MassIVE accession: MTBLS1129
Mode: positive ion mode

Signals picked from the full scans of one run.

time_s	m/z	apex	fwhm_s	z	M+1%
157	642.764	5.4e3	2	-	-
157	749.726	4.7e3	3	-	-
157	562.296	4.2e3	2	-	-
157	562.170	3.8e3	2	-	-
157	642.193	3.7e3	2	-	-
157	594.809	3.6e3	3	-	-
157	670.635	3.6e3	2	-	-
157	562.421	3.5e3	3	-	-
157	697.503	3.4e3	2	-	-
157	745.418	2.4e4	2	1	30
157	392.187	1.1e4	2	2	33
157	587.186	5.6e3	3	-	-
157	395.194	5.3e3	2	-	-
157	448.191	3.9e3	2	3	56
158	373.214	6.9e3	2	2	37
158	520.705	4.8e3	2	-	-
158	261.795	3.8e3	2	-	-
158	574.494	1.9e4	2	-	-
158	574.294	1.1e4	2	-	-
158	574.895	8.5e3	2	-	-
158	520.505	6.9e3	2	-	-
158	520.306	5.3e3	2	-	-
158	717.614	5.0e3	2	2	117
158	650.378	4.2e3	2	-	-
158	575.095	3.9e3	2	-	-
158	575.340	3.4e3	2	-	-
158	574.695	1.6e4	2	-	-
158	717.865	7.0e3	2	2	61
158	383.896	5.5e3	2	-	-
158	343.234	4.5e3	2	-	-
158	177.138	3.4e3	5	-	-
159	677.495	1.8e4	3	-	-
159	677.642	1.6e4	2	-	-
159	592.934	1.4e4	2	-	-
159	593.060	1.3e4	2	-	-
159	677.782	1.2e4	3	-	-
159	790.075	1.1e4	3	3	123
159	592.808	9.7e3	2	2	57
159	593.185	8.8e3	3	-	-
159	677.922	6.8e3	4	-	-
159	948.289	5.9e3	3	-	-
159	948.087	5.6e3	3	-	-
159	677.208	5.2e3	3	1	33
159	947.889	4.7e3	2	-	-
159	733.845	3.9e3	2	2	70
159	592.684	3.8e3	3	-	-
159	948.485	3.5e3	3	-	-
159	677.355	1.4e4	3	-	-
159	790.243	1.4e4	3	-	-
159	790.576	8.5e3	4	-	-
159	678.068	4.2e3	3	-	-
159	789.908	3.9e3	3	-	-
160	393.209	2.2e4	2	1	12
160	371.227	9.4e3	2	1	18
160	366.900	3.8e3	2	3	53
160	388.253	2.2e4	2	1	16
160	494.922	6.7e3	2	3	145
160	362.243	6.3e3	2	-	-
160	594.110	2.6e4	2	-	-
160	593.707	2.0e4	2	1	17
160	594.306	1.8e4	2	-	-
160	742.129	1.4e4	2	2	50
160	495.091	9.4e3	2	3	54
160	594.510	8.5e3	2	-	-
160	741.879	8.2e3	2	2	142
160	571.499	7.3e3	2	-	-
160	601.494	5.4e3	2	-	-
160	282.907	4.0e3	4	-	-
160	601.695	3.8e3	2	-	-
160	751.869	3.7e3	2	-	-
160	713.370	3.4e3	3	2	141
161	571.097	1.3e4	3	-	-
161	571.298	1.2e4	3	-	-
161	570.897	7.2e3	3	1	24
161	713.620	5.6e3	2	2	53
161	274.965	4.1e3	16	-	-
161	599.386	3.9e3	2	-	-
161	727.874	3.9e3	3	3	153
161	751.614	3.7e3	2	2	60
161	790.910	3.7e3	4	-	-
161	571.699	3.6e3	2	-	-
161	145.001	3.3e3	9	-	-
161	667.093	1.1e4	2	2	42
161	699.351	8.6e3	2	2	48
161	666.842	8.2e3	2	2	108
161	728.048	5.8e3	2	3	86
161	699.099	5.7e3	2	2	118
161	624.326	5.5e3	3	-	-
161	624.184	4.2e3	3	-	-
161	624.469	3.9e3	3	-	-
161	336.193	4.8e3	2	-	-
161	215.125	1.5e4	5	-	-
161	377.146	5.1e3	2	-	-
161	605.308	3.4e3	2	2	73
162	617.361	1.5e4	2	1	31
162	272.186	1.3e4	2	1	15
162	543.616	6.1e3	2	3	85
162	387.156	4.2e3	3	-	-
162	328.158	4.1e3	2	-	-
162	450.500	3.5e3	2	-	-
162	787.370	1.5e4	2	2	52
162	787.119	1.0e4	2	2	126
162	766.760	9.4e3	4	-	-
162	393.756	8.0e3	3	2	43
162	246.170	5.7e3	2	-	-
162	630.299	5.5e3	2	-	-
162	793.381	5.5e3	3	-	-
162	330.204	5.0e3	2	-	-
162	793.184	4.8e3	3	-	-
162	830.196	4.5e3	3	1	30
162	629.896	4.2e3	2	-	-
162	796.854	3.9e3	2	2	54
162	783.376	3.6e3	2	2	84
162	450.253	3.4e3	3	2	59
163	948.211	3.1e4	3	2	106
163	948.959	2.0e4	4	-	-
163	758.572	1.9e4	2	-	-
163	759.571	1.6e4	2	-	-
163	147.091	1.3e4	4	-	-
163	947.960	1.1e4	2	-	-
163	766.559	1.1e4	3	1	10
163	766.361	1.0e4	3	1	23
163	957.948	8.3e3	3	2	60
163	630.096	6.5e3	3	-	-
163	957.695	6.5e3	3	2	106
163	766.962	6.2e3	4	-	-
163	830.402	5.9e3	3	-	-
163	830.594	4.6e3	3	-	-
163	953.957	3.9e3	3	-	-
163	797.108	3.8e3	2	-	-
163	630.499	3.7e3	2	-	-
163	793.583	3.3e3	3	-	-
163	766.161	4.1e3	3	-	-
163	767.159	3.7e3	4	-	-
163	749.372	1.0e4	2	2	49
163	684.358	4.0e3	3	-	-
164	749.122	6.7e3	2	2	126
164	511.758	3.9e3	2	-	-
164	684.558	3.5e3	3	-	-
164	736.364	8.0e3	2	-	-
164	736.563	5.7e3	2	-	-
164	735.762	3.6e3	3	-	-
164	511.507	3.4e3	2	2	79
164	736.163	9.5e3	2	-	-
164	919.952	6.7e3	3	-	-
164	919.700	5.3e3	3	2	101
164	949.457	5.2e3	4	-	-
164	491.932	3.5e3	3	3	84
165	735.964	7.6e3	3	-	-
165	478.235	8.8e3	2	2	62
165	478.486	8.5e3	2	2	29
165	637.313	5.0e3	2	3	96
165	432.278	2.8e4	2	1	17
165	437.235	1.8e4	2	1	19
165	538.781	1.4e4	2	2	34
165	400.582	9.9e3	2	3	57
165	415.254	6.6e3	2	-	-
166	538.532	1.3e4	2	2	76
166	431.027	3.6e3	2	-	-
166	431.428	3.3e3	2	-	-
166	300.199	1.5e4	2	2	39
166	688.769	7.7e3	2	2	61
166	669.799	4.4e3	2	2	62
166	920.447	3.3e3	4	-	-
166	343.129	2.0e4	2	1	15
166	360.237	4.6e3	2	1	21
166	650.626	4.1e3	3	-	-
167	397.226	7.8e3	2	2	46
167	248.223	1.4e4	2	-	-
167	169.045	7.7e3	116	-	-
167	911.948	4.4e3	2	2	83
167	441.788	8.5e3	2	2	56
168	882.565	5.4e3	2	1	55
168	272.933	9.8e3	9	-	-
168	555.362	6.0e3	3	1	28
168	271.916	3.8e3	22	-	-
169	443.268	8.2e3	2	3	65
169	656.683	4.0e3	2	3	94
169	557.297	3.3e3	3	3	87
170	481.261	1.3e4	2	1	20
170	476.305	2.3e4	2	1	18
172	272.936	1.0e4	3	-	-
172	594.615	9.0e3	2	3	100
172	578.252	5.3e3	2	3	82
172	433.941	4.7e3	2	2	63
172	847.899	4.4e3	2	2	82
172	434.192	4.3e3	2	-	-
172	730.079	3.3e3	2	3	128
172	469.750	3.6e3	2	-	-
173	393.200	2.4e4	2	2	42
173	393.452	2.0e4	3	-	-
173	523.932	1.4e4	2	3	84
173	257.975	9.7e3	2	-	-
173	165.046	4.3e3	70	-	-
173	274.968	3.6e3	2	-	-
173	469.500	3.5e3	2	2	60
173	520.803	1.3e4	2	2	61
173	517.317	4.5e3	2	-	-
174	475.323	9.0e3	2	1	29
174	282.903	4.2e3	4	-	-
174	502.262	3.3e3	2	2	57
174	502.512	3.3e3	2	2	35
174	520.332	1.6e4	2	-	-
174	407.456	3.3e3	2	2	66
175	525.287	7.7e3	2	1	26
176	231.907	6.1e3	22	-	-
176	236.999	3.2e3	18	-	-
176	564.318	3.6e3	2	-	-
177	272.933	1.0e4	7	-	-
177	506.760	4.3e3	2	2	48
177	506.505	4.1e3	1	2	65
177	239.966	1.1e4	74	1	19
177	400.243	3.7e3	2	-	-
178	448.211	8.3e3	2	3	72
178	156.041	5.2e3	129	-	-
178	599.839	4.5e3	2	-	-
178	564.357	1.3e4	2	1	21
178	569.312	5.1e3	2	1	27
178	215.092	4.6e3	30	-	-
179	956.740	1.4e4	3	-	-
179	956.883	1.3e4	3	-	-
179	957.028	1.1e4	3	-	-
179	837.403	7.9e3	4	-	-
179	837.273	7.8e3	3	-	-
179	837.152	6.6e3	3	2	58
179	957.171	6.3e3	4	-	-
179	956.309	4.6e3	3	1	90
179	956.598	1.2e4	3	1	11
179	956.450	8.9e3	3	-	-
179	279.092	7.0e3	26	-	-
179	837.024	4.3e3	3	2	139
179	276.126	3.6e3	2	-	-
180	459.229	1.2e4	2	2	48
180	459.480	1.1e4	3	-	-
180	611.969	5.3e3	3	3	110
180	183.185	3.3e3	2	-	-
181	126.989	4.4e3	174	-	-
181	88.953	2.0e4	1	-	-
181	198.941	1.5e4	2	-	-
181	188.919	1.1e4	1	-	-
181	318.877	9.8e3	2	-	-
181	88.023	7.6e3	2	-	-
181	100.112	4.7e3	2	-	-
181	216.950	4.3e3	55	-	-
181	225.199	3.4e3	1	-	-
181	77.038	3.2e3	3	-	-
181	257.979	9.8e3	60	-	-
181	783.359	3.6e3	2	-	-
182	783.855	7.3e3	3	2	85
182	274.965	3.8e3	23	-	-
182	535.556	3.3e3	3	3	66
182	236.073	3.2e3	17	-	-
182	608.383	8.5e3	2	1	26
182	274.968	3.4e3	2	-	-
182	176.554	3.3e3	173	-	-
183	930.149	4.0e3	3	-	-
183	930.438	3.9e3	3	-	-
183	930.291	3.7e3	3	-	-
184	587.791	3.6e3	2	2	39
185	652.411	5.8e3	2	-	-
186	505.592	6.3e3	2	3	75
186	326.068	3.6e3	2	-	-
186	442.757	3.6e3	3	2	60
186	443.007	3.5e3	3	-	-
187	255.945	2.5e4	119	-	-
187	272.936	1.1e4	9	-	-
187	82.014	3.8e3	125	-	-
188	470.760	8.0e3	2	2	61
188	655.888	6.2e3	2	2	67
188	696.440	3.2e3	2	1	31
188	186.036	3.2e3	117	-	-
189	273.166	2.2e4	3	1	12
189	545.006	3.4e3	2	2	88
189	229.142	1.6e4	4	1	15
189	713.685	1.5e4	2	3	125
189	713.420	9.9e3	2	-	-
189	357.214	4.6e3	2	2	41
189	545.253	3.7e3	2	2	41
190	173.081	3.8e3	3	-	-
190	217.107	7.5e3	3	-	-
190	260.185	7.4e3	2	1	14
190	282.903	4.1e3	11	-	-
190	272.933	9.8e3	5	-	-
190	231.910	6.0e3	3	-	-
191	241.105	2.7e4	2	1	9
191	184.003	1.2e4	109	-	-
192	229.139	1.3e4	3	-	-
192	282.907	4.1e3	7	-	-
193	231.907	6.2e3	4	-	-
193	188.068	3.5e3	4	-	-
193	286.227	3.0e4	2	2	37
193	271.117	7.8e3	2	-	-
193	199.188	4.0e3	85	-	-
194	271.114	7.5e3	3	-	-
196	215.049	1.0e4	2	-	-
196	957.142	4.1e3	3	-	-
196	367.041	3.7e3	3	-	-
196	645.595	3.7e3	2	2	49
196	339.046	1.8e4	3	1	16
196	450.039	9.9e3	2	1	17
196	472.020	4.9e3	2	-	-
196	957.001	3.6e3	3	-	-
196	259.203	1.3e4	2	1	16
196	203.063	8.7e3	4	-	-
197	90.526	4.5e3	107	-	-
197	167.549	3.4e3	96	-	-
197	231.907	6.3e3	7	-	-
197	553.782	5.2e3	3	-	-
198	272.933	1.0e4	8	-	-
198	553.529	4.7e3	3	2	69
198	256.168	3.2e3	2	-	-
198	299.109	1.9e4	3	1	12
198	279.092	7.2e3	17	1	20
198	315.077	4.3e3	2	-	-
199	285.131	1.6e4	2	1	12
200	185.115	2.4e4	2	-	-
200	830.592	1.0e4	4	-	-
200	712.081	9.0e3	4	-	-
200	772.607	6.0e3	2	-	-
200	996.509	4.5e3	5	-	-
200	771.242	4.5e3	4	-	-
200	664.743	4.1e3	4	-	-
200	369.146	3.9e3	2	-	-
200	767.087	3.7e3	4	-	-
200	769.517	2.9e4	3	-	-
200	939.847	2.3e4	5	-	-
200	705.474	2.2e4	4	-	-
200	939.735	1.8e4	4	3	117
200	939.627	1.1e4	3	3	198
200	846.468	1.1e4	3	-	-
200	766.776	1.0e4	4	-	-
200	705.639	7.8e3	5	-	-
200	766.931	7.1e3	4	-	-
200	830.760	6.9e3	4	-	-
200	846.570	6.0e3	4	-	-
200	906.100	5.9e3	4	-	-
200	247.086	5.6e3	3	-	-
200	996.608	4.2e3	3	-	-
200	713.948	4.2e3	4	-	-
200	771.336	3.6e3	5	-	-
200	830.927	3.6e3	3	-	-
200	651.056	2.6e4	5	-	-
200	651.206	1.7e4	5	-	-
200	906.006	7.9e3	3	-	-
200	651.362	6.9e3	5	-	-
200	712.224	6.5e3	4	-	-
200	849.862	6.1e3	4	-	-
200	939.515	5.1e3	4	-	-
200	604.551	4.9e3	4	-	-
200	944.066	4.6e3	4	-	-
201	846.368	1.5e4	5	-	-
201	769.699	9.6e3	3	-	-
201	714.058	4.2e3	4	-	-
201	906.285	4.0e3	3	-	-
201	850.061	4.0e3	4	-	-
201	848.264	4.0e3	3	-	-
201	279.096	8.0e3	6	1	18
201	832.999	3.6e3	3	-	-
201	940.520	3.5e3	4	-	-
202	846.266	1.9e4	2	-	-
202	240.150	1.7e4	2	-	-
202	940.183	1.5e4	6	-	-
202	536.281	5.0e3	2	2	64
202	832.796	4.8e3	3	-	-
202	738.139	3.3e3	3	-	-
202	257.138	4.2e3	3	-	-
202	942.400	3.6e3	5	-	-
203	887.724	3.9e3	3	-	-
203	594.547	3.8e3	3	2	36
203	998.625	1.2e4	4	-	-
203	998.940	7.3e3	3	-	-
203	999.066	4.3e3	3	-	-
203	341.131	3.6e3	2	-	-
204	998.876	9.6e3	3	-	-
204	755.142	7.0e3	3	-	-
204	999.004	5.6e3	4	-	-
204	888.057	3.6e3	4	-	-
204	991.376	1.9e4	5	-	-
204	830.356	1.0e4	3	-	-
204	922.614	7.4e3	4	-	-
204	922.727	5.9e3	4	-	-
204	881.448	5.2e3	4	-	-
204	922.838	4.5e3	3	-	-
204	819.690	4.0e3	2	-	-
204	830.848	3.6e3	2	-	-
204	991.123	1.8e4	2	-	-
204	991.502	1.3e4	5	-	-
204	933.235	1.2e4	2	-	-
204	754.962	8.8e3	3	-	-
204	922.503	6.4e3	3	-	-
204	830.667	6.1e3	3	-	-
204	692.133	5.3e3	3	-	-
204	656.156	4.0e3	2	-	-
204	755.326	3.9e3	3	-	-
204	692.295	3.7e3	2	-	-
204	655.953	3.6e3	2	-	-
205	991.249	2.4e4	5	-	-
205	933.059	1.4e4	4	-	-
205	881.277	1.2e4	2	-	-
205	991.754	3.5e3	3	-	-
